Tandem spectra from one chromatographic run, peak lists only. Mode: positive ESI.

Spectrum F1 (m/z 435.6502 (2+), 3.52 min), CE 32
strong (>30%): 70.065 251.433 302.793 307.564 362.118 413.637

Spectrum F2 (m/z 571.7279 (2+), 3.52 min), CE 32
strong (>30%): 513.732 522.742 523.243 571.721
medium (5-30%): 110.072 126.055 175.119 193.300 296.931 507.735

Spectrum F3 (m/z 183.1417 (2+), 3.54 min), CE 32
strong (>30%): 69.034 105.935 112.112 132.959 150.966 166.051
medium (5-30%): 72.937 84.081 85.029 88.968 104.964 105.034 111.044 129.138 136.953 137.079 148.041 168.972

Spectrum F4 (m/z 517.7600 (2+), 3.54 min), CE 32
strong (>30%): 84.044 102.055 129.066 129.101 147.077 240.096 490.262 589.332 676.365 777.411
medium (5-30%): 84.081 101.071 212.103 341.145 392.157 403.229 410.167 491.255

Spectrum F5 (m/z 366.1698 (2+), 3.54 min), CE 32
strong (>30%): 84.044 88.039 102.055 130.050 147.077 200.139 228.134
medium (5-30%): 86.096 87.055 101.071 129.139 138.056 183.113 211.106 226.081 243.109 262.104 358.134

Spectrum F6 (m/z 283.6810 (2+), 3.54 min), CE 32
strong (>30%): 98.096 176.091 192.102 268.982 274.674 286.009 301.060 373.260
medium (5-30%): 69.034 84.081 146.097 158.082 182.166 214.656 223.194 267.003 268.924 302.060

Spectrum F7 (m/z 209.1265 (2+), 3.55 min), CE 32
strong (>30%): 84.044 86.096 87.044 112.087 176.984 209.128 240.146 268.141
medium (5-30%): 70.065 105.000 120.576 132.102 144.960 162.969 227.022 229.004 269.126 288.207

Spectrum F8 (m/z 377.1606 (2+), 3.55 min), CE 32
strong (>30%): 86.096 87.055 88.039 200.139 360.133 526.190 649.256
medium (5-30%): 84.045 141.104 155.118 183.114 211.107 308.130 339.123 368.646 380.121 398.126 412.144

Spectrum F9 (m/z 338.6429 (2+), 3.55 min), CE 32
strong (>30%): 116.071 200.038 217.064
medium (5-30%): 70.065 72.081 74.006 84.045 84.081 102.055 110.072 130.050 147.076 170.082 171.077 196.010 276.035 322.045 332.819

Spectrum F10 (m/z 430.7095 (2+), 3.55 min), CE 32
strong (>30%): 84.044 84.081 101.071 129.102 130.050 147.077 262.104
medium (5-30%): 86.097 88.039 102.055 185.057 201.124 226.124 227.064 245.078 357.212 454.230 714.342

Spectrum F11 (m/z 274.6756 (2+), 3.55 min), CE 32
strong (>30%): 84.081 85.029 98.097 103.039 112.112 121.029 129.138 146.097 158.083 167.035 176.092 192.104 214.655 244.099 260.901 373.258
medium (5-30%): 223.192 274.677

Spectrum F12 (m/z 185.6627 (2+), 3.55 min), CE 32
strong (>30%): 84.044 112.112 126.055 144.998 158.117 170.997 171.998
medium (5-30%): 104.948 106.964 129.139 130.982 138.056 144.066 152.971 158.988 167.054 168.064 203.938

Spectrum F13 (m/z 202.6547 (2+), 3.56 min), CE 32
strong (>30%): 112.112 129.139 192.102
medium (5-30%): 58.065 84.081 85.076 146.097
weak (<5%): 72.081 98.595 120.081 156.140 170.993 185.006 189.003 192.141 193.108 194.142 347.245

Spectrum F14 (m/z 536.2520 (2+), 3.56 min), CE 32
strong (>30%): 110.071 536.253
medium (5-30%): 84.081 129.102 253.093 357.670 421.718 422.219 462.244 472.204 527.249 527.741 528.240 577.272 590.343 705.367
weak (<5%): 175.119 235.082

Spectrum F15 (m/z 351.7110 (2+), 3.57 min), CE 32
strong (>30%): 72.081 86.096 129.103 185.165 490.263
medium (5-30%): 70.065 84.081 88.039 110.071 130.066 159.092 186.125 213.159 257.163 295.675 344.195 346.487 419.221

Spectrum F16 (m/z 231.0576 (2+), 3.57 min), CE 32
strong (>30%): 112.112 129.139 136.904 164.900 170.916 174.900 188.926 198.908 198.983 216.920
medium (5-30%): 75.044 84.082 84.959 89.682 144.999 171.015 183.913 192.912

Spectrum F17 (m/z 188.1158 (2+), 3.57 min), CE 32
strong (>30%): 70.029 84.081 86.097 129.102 260.198
medium (5-30%): 69.070 74.024 116.071 117.074 130.087 130.107 132.103 147.114 155.983 160.986 173.995 198.124 243.170

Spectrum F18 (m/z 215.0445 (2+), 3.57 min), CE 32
strong (>30%): 72.081 116.071
medium (5-30%): 70.065 84.081 187.144
weak (<5%): 74.061 86.096 101.071 127.123 129.139 141.139 154.943 168.923 196.920 204.933

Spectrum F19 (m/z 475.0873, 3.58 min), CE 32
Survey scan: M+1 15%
strong (>30%): 70.066 84.081 110.071 113.974 120.139 129.101 159.091 187.002 223.004 329.030

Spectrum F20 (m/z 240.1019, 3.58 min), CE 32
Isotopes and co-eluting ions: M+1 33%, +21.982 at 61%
strong (>30%): 240.103
medium (5-30%): 226.048
weak (<5%): 90.077 154.050 181.919 182.048 199.929 225.938 228.023

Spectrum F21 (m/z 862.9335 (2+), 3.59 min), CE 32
strong (>30%): 755.871 862.934
medium (5-30%): 129.102 187.144 756.361 756.852
weak (<5%): 157.097 216.098 261.156 295.140 332.194 746.867 747.356 812.432 853.927 854.422 854.914 1510.729

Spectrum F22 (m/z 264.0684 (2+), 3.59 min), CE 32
strong (>30%): 84.045 85.029 91.054 102.055 105.071 120.081 144.081 210.049 219.053 232.062 241.064 242.057 255.066 264.069 308.054
medium (5-30%): 156.082 174.093 246.114

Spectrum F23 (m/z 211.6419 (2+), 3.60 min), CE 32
strong (>30%): 165.066
medium (5-30%): 166.066
weak (<5%): 52.765 70.066 84.081 84.960 90.948 96.077 112.112 120.081 167.084 180.124 181.916 183.150 188.640 195.076 196.922 229.003

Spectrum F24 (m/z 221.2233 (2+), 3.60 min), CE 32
strong (>30%): 84.081 85.076 112.112 129.139 313.309
medium (5-30%): 58.066 84.960 90.977 104.108 125.638 161.012 161.962 175.088 190.968 212.712 213.209 221.225 252.643

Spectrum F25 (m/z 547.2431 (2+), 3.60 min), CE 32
strong (>30%): 84.044 84.081 101.071 110.072 129.103 483.200
medium (5-30%): 97.142 109.715 119.082 185.092 186.302 258.648 534.915 536.220 540.930 541.254 580.775 705.792

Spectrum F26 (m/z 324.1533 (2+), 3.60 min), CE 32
strong (>30%): 70.065 72.081 84.081 187.107 433.206
medium (5-30%): 53.696 55.837 58.251 84.045 88.040 102.056 142.087 245.605 304.161

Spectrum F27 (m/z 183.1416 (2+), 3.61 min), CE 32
strong (>30%): 69.033 104.963 105.935 106.935 112.112 132.958 137.078 150.966 166.051
medium (5-30%): 58.065 72.937 84.081 98.097 105.034 129.139 143.004 149.961 168.976

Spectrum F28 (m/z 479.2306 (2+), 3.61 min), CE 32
strong (>30%): 110.071 253.093 479.231
medium (5-30%): 84.081 136.087 225.098 235.083 236.066 368.120 415.183 421.717 422.219 462.243 470.226 470.724 577.274 590.341 705.369

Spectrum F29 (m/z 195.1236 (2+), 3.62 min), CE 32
strong (>30%): 84.045 84.081 84.960 105.935 140.605 149.961 163.607 187.134 238.155
medium (5-30%): 69.070 86.096 89.940 112.112 123.946 129.102 132.081 167.972 212.140

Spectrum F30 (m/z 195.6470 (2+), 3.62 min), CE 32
strong (>30%): 105.935 149.961
medium (5-30%): 71.929 72.937 84.045 84.081 89.940 112.112 117.935 123.945 131.951 132.081 140.605 163.607 163.977 167.971 187.134 238.156

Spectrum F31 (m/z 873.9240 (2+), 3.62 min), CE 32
strong (>30%): 873.912
medium (5-30%): 187.144 766.861 767.351 1532.671
weak (<5%): 129.103 142.122 694.295 702.801 703.302 757.843 758.352 758.838 767.850 809.866 864.926 865.397 1533.649

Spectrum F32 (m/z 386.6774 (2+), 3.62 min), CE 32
strong (>30%): 70.065 74.060 84.081 87.056 88.039 110.072 115.087 129.102 130.066 241.130 253.093 258.157 276.167 352.160 375.496 381.171
medium (5-30%): 60.045 112.087

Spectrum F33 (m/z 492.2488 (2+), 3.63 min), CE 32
strong (>30%): 84.081 110.072 129.103 452.170 460.692 469.698 492.243
medium (5-30%): 70.065 70.496 130.065 302.790 339.097 434.205 451.686 482.707 483.211 547.326 950.966

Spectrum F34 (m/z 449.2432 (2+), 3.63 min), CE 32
strong (>30%): 70.066 84.045 84.081 110.072 129.103 302.820 389.344 449.245
medium (5-30%): 74.212 102.968 113.950 166.062 200.869 302.752 661.364

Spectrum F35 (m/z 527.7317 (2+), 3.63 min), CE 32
strong (>30%): 86.097 88.040 110.072 200.139 213.099 827.328
medium (5-30%): 87.055 133.061 141.102 155.118 183.113 228.134 244.092 470.709 527.730 584.246 828.332 950.387

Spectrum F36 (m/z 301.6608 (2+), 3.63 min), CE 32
strong (>30%): 106.050 278.185 283.050 285.027
medium (5-30%): 60.045 84.081 85.681 86.096 95.061 110.073 114.056 129.102 136.075 213.148 252.132 267.018 278.691 284.049

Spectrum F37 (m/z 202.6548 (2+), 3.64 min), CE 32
strong (>30%): 112.112 129.139
medium (5-30%): 84.081 146.096 189.002 192.102
weak (<5%): 58.065 72.081 85.076 120.081 156.102 156.140 170.991 185.006 193.106

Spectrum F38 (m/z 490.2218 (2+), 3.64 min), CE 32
strong (>30%): 490.221
medium (5-30%): 110.071 253.093 368.659 426.175 426.674 432.709 433.207 481.217 481.710
weak (<5%): 70.066 84.081 175.119 223.155 259.118 424.196 730.305 829.362

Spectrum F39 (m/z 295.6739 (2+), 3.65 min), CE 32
strong (>30%): 123.079 130.065 132.081 158.060 159.092 170.061 264.994 276.169 287.160 295.674 404.253
medium (5-30%): 70.065 116.071 252.958 273.166 405.282 416.263 442.234

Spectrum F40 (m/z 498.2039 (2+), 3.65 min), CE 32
strong (>30%): 70.065 84.081 110.072 129.103 476.192
medium (5-30%): 84.044 130.065 324.613 412.142 418.679 419.180 458.669 467.186 467.688 476.694 489.201 698.352 698.827

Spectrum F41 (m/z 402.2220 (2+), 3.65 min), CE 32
strong (>30%): 345.681 402.223
medium (5-30%): 70.065 74.060 84.044 102.053 108.005 109.488 287.177 291.290 346.183 411.048

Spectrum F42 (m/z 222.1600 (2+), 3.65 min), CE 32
strong (>30%): 225.043
medium (5-30%): 85.076 112.112 129.139 158.096 188.071 207.032 227.022 231.113
weak (<5%): 58.065 84.081 130.066 146.060 209.011 213.206 213.646 214.086 222.160

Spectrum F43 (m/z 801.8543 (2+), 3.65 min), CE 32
strong (>30%): 119.082 129.102 230.114 344.157 445.240 532.273 801.845 1259.554
medium (5-30%): 186.124 195.077 213.087 261.156 630.279 687.302 704.311 793.334 1260.564 1373.624

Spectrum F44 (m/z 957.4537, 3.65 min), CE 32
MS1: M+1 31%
strong (>30%): 253.094 957.459
medium (5-30%): 110.071 253.969 302.776 368.122 590.349 804.836

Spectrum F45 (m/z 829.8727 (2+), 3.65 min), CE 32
strong (>30%): 129.101 144.995 349.957 383.138 445.235 532.261 671.756 829.861

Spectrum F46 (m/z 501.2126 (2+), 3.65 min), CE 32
strong (>30%): 110.071 501.214
medium (5-30%): 84.081 175.638 189.258 479.194 492.201 865.103

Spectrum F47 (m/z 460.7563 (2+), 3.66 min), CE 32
strong (>30%): 70.065 84.045 84.081 110.071 129.103 541.546 736.632

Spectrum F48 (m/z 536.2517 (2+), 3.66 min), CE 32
strong (>30%): 84.044 84.081 110.072 138.057 195.061 254.136 259.143 536.247
medium (5-30%): 75.044 92.768 101.072 112.112 129.103 129.140 168.068 305.149 527.244 768.694

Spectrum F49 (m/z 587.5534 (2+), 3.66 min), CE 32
strong (>30%): 84.081 110.071 129.102 187.145 516.893 566.291 587.553 774.837
medium (5-30%): 84.045 86.097 101.070 112.716 173.484 185.091 302.754 326.724 373.871 604.222

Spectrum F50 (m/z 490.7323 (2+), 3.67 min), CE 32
strong (>30%): 110.071 490.732
medium (5-30%): 74.670 84.044 84.081 96.857 126.055 129.103 156.078 201.123 211.443 223.154 251.150 426.172 432.707 504.935 509.402 730.302

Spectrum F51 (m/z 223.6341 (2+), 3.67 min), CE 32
strong (>30%): 207.032 226.044 227.022
medium (5-30%): 84.081 129.102 156.076 208.033 209.011 210.011 228.022
weak (<5%): 56.257 73.047 84.044 110.071 141.065 191.004 240.134 260.196

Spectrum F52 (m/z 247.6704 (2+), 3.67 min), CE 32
strong (>30%): 86.096 88.039 132.102 166.086 201.124 212.092
medium (5-30%): 85.076 112.112 120.081 129.139 141.103 156.102 183.113 184.096 187.108 202.127 229.118 239.157

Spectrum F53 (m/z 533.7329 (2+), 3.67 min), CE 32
strong (>30%): 110.071 484.742 485.245 533.733
medium (5-30%): 84.044 84.081 102.055 129.102 129.139 195.085 207.098 309.160 394.218 423.217 432.222 475.735 476.230 524.720

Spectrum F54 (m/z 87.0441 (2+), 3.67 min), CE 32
strong (>30%): 69.070 87.044
medium (5-30%): 53.002 56.943 69.034 71.013 73.948
weak (<5%): 54.947 59.050 67.055 68.998 70.065 71.952 72.937 80.811 94.663 105.003

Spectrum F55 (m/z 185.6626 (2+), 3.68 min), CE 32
strong (>30%): 84.044 112.112 126.055 144.998 158.119 170.996 171.994
medium (5-30%): 84.081 84.960 86.096 104.948 106.964 129.140 130.982 144.067 152.969 203.017 203.939

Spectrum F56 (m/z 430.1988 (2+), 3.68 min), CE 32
strong (>30%): 70.066 84.044 110.071 129.103 130.050 140.283 152.057 156.077 669.331
medium (5-30%): 77.239 235.884

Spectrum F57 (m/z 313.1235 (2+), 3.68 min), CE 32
strong (>30%): 299.062
medium (5-30%): 91.055 110.071 149.023 281.052 283.031 290.119 297.046
weak (<5%): 70.065 130.050 146.027 156.047 183.064 226.618 233.069 265.021 299.140 300.067

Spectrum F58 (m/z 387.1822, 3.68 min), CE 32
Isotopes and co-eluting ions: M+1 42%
strong (>30%): 70.065 72.081 74.076 84.045 84.081 110.072 129.103 135.091 139.051 187.147 209.056 227.067 240.134 249.216 260.202 373.173

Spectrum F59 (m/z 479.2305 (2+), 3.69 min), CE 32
strong (>30%): 110.071 253.093 479.229
medium (5-30%): 70.065 84.081 113.961 165.076 172.626 225.099 236.065 406.173 421.715 462.238 470.221 590.339 705.381

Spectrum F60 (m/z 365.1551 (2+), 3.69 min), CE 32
strong (>30%): 60.045 72.081 84.045 84.081 102.055 112.112 129.066 129.139 163.071 185.054 212.103 227.224 240.098 371.154 472.200
medium (5-30%): 284.123 341.147 521.237

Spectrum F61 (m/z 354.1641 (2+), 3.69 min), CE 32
strong (>30%): 60.045 72.081 163.071 240.098
medium (5-30%): 76.039 84.045 102.055 129.066 145.061 147.077 171.077 212.102 258.109 341.147 392.160 410.161 428.175 527.243

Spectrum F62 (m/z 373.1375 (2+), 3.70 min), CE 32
strong (>30%): 364.133 364.631 373.134
medium (5-30%): 72.081 84.044 304.605 308.617 313.608 314.104 326.620 327.111 335.621 336.117 342.116 342.617 355.128 355.623 367.839

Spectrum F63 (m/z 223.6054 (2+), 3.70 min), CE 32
strong (>30%): 207.033 209.012 226.044 227.022
medium (5-30%): 129.103 208.032 210.015 228.021
weak (<5%): 56.257 56.264 73.047 191.001 204.966 208.964 225.147

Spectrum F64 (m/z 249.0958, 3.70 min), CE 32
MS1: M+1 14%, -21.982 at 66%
strong (>30%): 160.048 234.951 249.094
medium (5-30%): 56.965 84.960 124.992 136.063 143.001 161.014 174.901 186.976 189.010 192.913 207.018 208.959 220.906

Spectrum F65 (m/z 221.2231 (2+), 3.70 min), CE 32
strong (>30%): 84.081 112.112 129.139
medium (5-30%): 56.965 58.065 84.961 85.076 90.977 104.107 150.091 161.013 161.962 189.007 190.968 207.016 213.209 221.225 313.306

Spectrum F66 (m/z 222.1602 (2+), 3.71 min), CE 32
strong (>30%): 225.043
medium (5-30%): 207.032 227.022
weak (<5%): 85.076 112.112 129.139 158.097 161.961 188.071 192.964 207.969 209.012 231.113

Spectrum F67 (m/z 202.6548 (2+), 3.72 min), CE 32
strong (>30%): 112.112 129.139
medium (5-30%): 189.001
weak (<5%): 56.965 58.065 72.081 84.081 132.102 146.097 156.103 157.076 170.991 185.006 192.102

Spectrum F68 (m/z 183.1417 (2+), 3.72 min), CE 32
strong (>30%): 69.034 72.937 104.964 105.935 106.935 112.112 132.958 137.078 150.966 166.051
medium (5-30%): 84.081 85.029 88.968 98.097 105.034 129.139 132.903 169.896

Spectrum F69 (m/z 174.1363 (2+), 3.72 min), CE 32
strong (>30%): 160.014
medium (5-30%): 84.960 100.991 117.967 131.982 145.967 157.998 159.014 161.011
weak (<5%): 81.945 85.028 86.032 98.958 116.966 130.982 145.998 165.008 177.957

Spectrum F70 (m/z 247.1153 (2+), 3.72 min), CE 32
strong (>30%): 247.116
medium (5-30%): 72.081 86.097 112.112 118.087 132.102 133.018 201.125 232.927
weak (<5%): 84.960 183.910 184.913 212.090 228.998 299.013 338.307

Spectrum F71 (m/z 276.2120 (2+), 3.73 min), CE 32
strong (>30%): 100.112
medium (5-30%): 53.157 71.049 81.070 84.044 84.081 86.096 98.096 99.081 112.112 117.958 124.991 129.139 132.102 230.136 248.991 258.133 267.699

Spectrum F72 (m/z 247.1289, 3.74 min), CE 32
strong (>30%): 84.960 86.097 112.111 118.086 132.102 133.017 158.928 184.913 201.123 204.941 232.927 232.975

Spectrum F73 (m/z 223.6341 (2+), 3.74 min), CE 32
strong (>30%): 207.032 226.044 227.022
medium (5-30%): 208.033 209.011 228.021
weak (<5%): 56.257 56.264 73.047 178.073 191.001 210.013 225.147

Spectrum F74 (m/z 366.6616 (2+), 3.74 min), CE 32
strong (>30%): 84.044 86.097 88.039 102.055 130.050 147.076 200.140 244.093
medium (5-30%): 101.071 133.061 141.102 183.113 216.099 228.136 245.079 251.129 262.103 359.120

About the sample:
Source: Homo sapiens
Instrument: Thermo Q Exactive HF-X Orbitrap
Study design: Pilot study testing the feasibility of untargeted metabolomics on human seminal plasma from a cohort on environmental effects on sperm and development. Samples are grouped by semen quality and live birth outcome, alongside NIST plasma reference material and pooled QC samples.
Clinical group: low semen quality
Material: seminal plasma
Birth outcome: Not-live birth
Sample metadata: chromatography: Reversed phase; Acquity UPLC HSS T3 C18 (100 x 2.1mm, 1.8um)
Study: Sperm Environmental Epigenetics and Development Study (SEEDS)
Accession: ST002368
